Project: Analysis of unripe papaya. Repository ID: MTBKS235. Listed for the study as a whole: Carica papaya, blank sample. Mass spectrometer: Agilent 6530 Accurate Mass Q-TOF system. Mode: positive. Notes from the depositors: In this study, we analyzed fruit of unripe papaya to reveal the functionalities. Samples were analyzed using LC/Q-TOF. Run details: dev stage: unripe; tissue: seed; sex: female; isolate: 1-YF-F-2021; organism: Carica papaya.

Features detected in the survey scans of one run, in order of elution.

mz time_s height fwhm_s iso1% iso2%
121.051 1885 3.3e3 1 - -
332.331 1887 1.3e3 2 - -
59.054 1887 1.2e3 7 - -
261.111 1887 3.4e3 12 - -
332.329 1888 1.2e3 8 - -
130.055 1888 1.3e3 2 - -
322.293 1888 1.2e3 13 - -
151.035 1889 1.4e3 15 - -
295.226 1889 3.8e3 6 - -
261.240 1890 1.8e3 9 - -
279.161 1890 1.4e3 13 - -
228.194 1891 1.8e3 1 - -
121.051 1891 1.8e3 1 - -
270.170 1892 1.3e3 7 - -
399.252 1892 2.4e3 6 - -
330.264 1892 2.3e3 12 - -
193.147 1892 1.2e3 11 - -
391.283 1893 1.2e3 20 - -
420.322 1894 1.2e3 6 - -
304.298 1895 1.2e3 21 - -
396.333 1896 1.2e3 10 - -
299.187 1896 1.5e3 4 - -
240.137 1896 1.2e3 2 - -
261.242 1897 2.7e3 6 - -
130.051 1897 1.2e3 12 - -
130.159 1897 1.4e3 15 - -
284.328 1897 1.7e3 20 - -
270.170 1898 1.5e3 13 - -
164.075 1899 1.2e3 2 - -
453.321 1900 1.3e3 18 - -
172.097 1900 1.8e3 42 - -
344.277 1900 1.3e3 8 - -
296.228 1900 1.2e3 4 - -
391.281 1901 1.3e3 16 - -
427.308 1901 1.3e3 5 - -
261.239 1902 1.8e3 15 - -
130.049 1902 1.5e3 5 - -
59.054 1902 1.5e3 9 - -
199.167 1903 1.2e3 16 - -
313.235 1903 1.4e3 13 - -
